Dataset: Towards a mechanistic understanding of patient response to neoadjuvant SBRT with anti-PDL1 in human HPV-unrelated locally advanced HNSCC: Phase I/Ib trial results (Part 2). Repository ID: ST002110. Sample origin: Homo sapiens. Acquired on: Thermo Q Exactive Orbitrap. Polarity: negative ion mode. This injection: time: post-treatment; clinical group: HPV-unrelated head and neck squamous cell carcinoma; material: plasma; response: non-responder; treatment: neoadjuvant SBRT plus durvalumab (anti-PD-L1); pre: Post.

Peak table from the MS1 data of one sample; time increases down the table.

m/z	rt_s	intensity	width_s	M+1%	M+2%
171.001	41	4.2e4	3	-	-
633.035	41	1.5e5	4	-	-
100.932	41	1.3e5	2	-	-
124.000	41	1.1e5	4	-	-
130.943	41	9.1e4	2	-	-
568.964	42	1.8e5	5	-	-
486.961	42	1.6e5	5	-	-
649.009	42	1.6e5	4	-	-
716.997	42	1.6e5	5	-	-
701.023	42	1.5e5	5	-	-
418.974	42	1.4e5	6	-	-
213.085	42	1.3e5	7	-	-
500.977	42	1.1e5	5	-	-
227.101	42	7.8e4	6	-	-
322.955	42	7.7e4	6	-	-
731.012	42	7.4e4	4	-	-
715.039	42	7.2e4	4	-	-
173.103	42	6.1e4	12	-	-
144.972	42	6.0e4	6	-	-
606.008	42	4.0e4	4	-	-
746.986	42	3.9e4	2	-	-
170.118	42	1.6e5	4	-	-
718.955	42	9.4e4	5	-	-
187.006	42	9.3e4	4	-	-
582.980	42	9.2e4	4	-	-
524.004	42	8.5e4	5	-	-
336.971	42	8.2e4	6	-	-
799.000	42	6.7e4	5	-	-
664.983	42	5.7e4	4	-	-
596.934	42	5.7e4	4	-	-
472.985	42	5.2e4	4	-	-
678.936	42	5.1e4	3	-	-
783.026	42	4.6e4	3	-	-
448.940	42	3.6e4	3	-	-
364.960	42	3.3e4	4	-	-
687.007	42	1.7e5	5	19	-
650.968	42	1.1e5	5	-	-
622.937	42	9.2e4	5	-	-
514.930	42	6.2e4	6	-	-
800.959	42	5.1e4	3	-	-
866.987	42	4.6e4	3	-	-
852.972	42	4.1e4	3	-	-
814.975	42	4.0e4	3	-	-
500.915	42	3.6e4	4	-	-
740.980	42	3.3e4	3	-	-
418.912	42	2.8e4	4	-	-
284.033	42	2.6e4	5	-	-
760.940	42	2.6e4	2	-	-
688.966	43	1.5e5	5	-	-
554.949	43	1.4e5	5	-	-
113.988	43	1.1e5	8	-	-
658.976	43	8.4e4	4	-	-
770.969	43	7.8e4	4	-	-
772.927	43	3.8e4	2	-	-
487.000	43	3.4e4	3	-	-
742.938	43	3.3e4	4	-	-
881.001	43	2.6e4	2	-	-
404.958	43	1.7e5	5	-	-
510.943	43	1.5e5	4	-	-
636.952	43	1.4e5	4	-	-
672.992	43	1.3e5	5	-	-
472.946	43	1.3e5	4	-	-
390.943	43	1.2e5	6	-	-
576.973	43	1.2e5	5	-	-
674.950	43	9.4e4	4	-	-
442.001	43	9.2e4	5	-	-
471.991	43	8.3e4	5	-	-
704.939	43	8.2e4	4	-	-
784.984	43	7.6e4	5	-	-
458.930	43	6.9e4	4	-	-
690.924	43	6.8e4	3	-	-
732.971	43	6.7e4	5	-	-
85.039	43	6.3e4	13	-	-
635.997	43	5.7e4	5	51	-
754.996	43	5.5e4	3	-	-
526.917	43	4.7e4	4	-	-
786.942	43	4.7e4	3	-	-
123.042	43	4.5e4	3	-	-
582.918	43	4.3e4	4	-	-
854.929	43	3.2e4	2	-	-
350.945	43	3.0e4	3	-	-
444.914	43	3.0e4	4	-	-
292.087	43	2.9e4	4	-	-
882.961	43	2.9e4	2	-	-
702.026	43	2.8e4	2	-	-
336.909	43	2.7e4	4	-	-
638.911	43	2.6e4	3	-	-
308.940	43	4.1e4	4	-	-
568.903	43	2.4e4	3	-	-
592.947	44	1.1e5	4	-	-
210.962	44	8.4e4	7	-	-
480.954	44	8.0e4	4	-	-
398.951	44	7.4e4	5	-	-
562.957	44	6.8e4	4	-	-
608.921	44	6.6e4	4	-	-
660.935	44	6.5e4	3	-	-
496.928	44	5.3e4	4	-	-
268.942	44	5.3e4	6	-	-
756.954	44	5.2e4	4	-	-
644.961	44	4.8e4	3	-	-
295.089	44	2.9e4	3	-	-
412.967	44	1.7e5	5	-	-
278.950	44	1.5e5	6	-	-
540.933	44	1.1e5	4	-	-
428.940	44	1.1e5	4	-	-
346.937	44	1.0e5	5	-	-
578.931	44	6.3e4	4	-	-
376.927	44	5.0e4	5	-	-
238.931	44	3.9e4	5	-	-
868.947	44	3.8e4	2	-	-
182.031	44	3.5e4	9	-	-
122.031	44	2.7e4	3	-	-
482.911	44	2.2e4	3	-	-
413.003	45	9.8e4	3	-	-
316.948	45	8.6e4	3	-	-
264.934	45	6.0e4	3	-	-
114.988	45	4.7e4	6	-	-
414.925	45	4.6e4	4	-	-
427.018	45	4.3e4	3	-	-
495.006	45	3.6e4	3	-	-
576.951	45	3.3e4	3	-	-
196.946	45	3.3e4	3	-	-
466.975	45	3.2e4	3	-	-
578.911	45	3.1e4	2	-	-
444.952	45	2.9e4	4	-	-
560.978	45	2.7e4	3	-	-
628.966	45	2.3e4	2	-	-
712.926	45	2.3e4	3	-	-
466.938	45	2.1e4	3	-	-
92.973	45	1.6e4	2	-	-
360.990	46	6.7e4	3	-	-
428.976	46	6.2e4	3	-	-
400.946	46	5.3e4	3	-	-
562.936	46	4.5e4	2	-	-
478.975	46	4.5e4	3	-	-
496.964	46	3.6e4	2	-	-
482.948	46	3.5e4	2	-	-
644.937	46	2.8e4	2	-	-
430.935	46	2.7e4	3	-	-
332.922	46	2.7e4	2	-	-
600.934	46	2.5e4	2	-	-
468.933	46	2.3e4	2	-	-
510.980	46	2.2e4	2	-	-
322.931	46	2.1e4	3	-	-
564.894	46	2.0e4	2	-	-
284.916	46	1.9e4	3	-	-
345.015	46	1.4e5	3	-	-
494.949	46	4.4e4	3	-	-
480.990	46	3.9e4	3	-	-
362.949	46	3.6e4	3	-	-
630.922	46	2.7e4	2	-	-
306.955	46	2.1e4	2	-	-
614.950	46	2.1e4	2	-	-
263.013	46	1.7e5	3	-	-
302.969	46	1.5e5	3	-	-
346.974	46	1.3e5	3	-	-
382.956	46	1.2e5	3	-	-
332.958	46	1.1e5	3	-	-
398.987	46	1.1e5	3	-	-
396.972	46	9.3e4	2	-	-
414.961	46	8.0e4	3	-	-
187.097	46	7.6e4	2	-	-
384.972	46	7.2e4	3	-	-
318.942	46	7.2e4	3	-	-
264.971	46	6.5e4	3	-	-
480.933	46	6.3e4	2	-	-
328.984	46	6.2e4	2	-	-
464.959	46	5.8e4	3	-	-
450.944	46	5.8e4	2	-	-
412.946	46	5.7e4	3	-	-
548.921	46	5.4e4	2	-	-
466.917	46	5.2e4	2	-	-
278.986	46	5.2e4	3	-	-
370.956	46	5.1e4	2	-	-
546.962	46	4.1e4	3	-	-
452.902	46	4.1e4	2	-	-
532.947	46	4.1e4	2	-	-
410.987	46	3.8e4	3	-	-
518.931	46	3.7e4	2	-	-
170.943	46	3.6e4	6	-	-
436.928	46	3.6e4	2	-	-
442.991	46	3.5e4	3	-	-
304.927	46	3.4e4	3	-	-
348.932	46	3.1e4	2	-	-
496.907	46	2.8e4	2	-	-
520.889	46	2.6e4	2	-	-
426.961	46	2.5e4	2	-	-
292.940	46	2.5e4	2	-	-
476.920	46	2.4e4	2	-	-
422.912	46	2.3e4	3	-	-
504.952	46	2.1e4	2	-	-
504.915	46	2.0e4	2	-	-
520.925	46	2.0e4	2	-	-
130.956	46	1.9e4	4	-	-
210.936	46	1.6e4	2	-	-
192.926	46	1.5e4	32	-	-
234.981	47	1.7e5	3	-	-
300.953	47	1.6e5	3	-	-
246.981	47	1.5e5	3	-	-
314.969	47	1.3e5	3	-	-
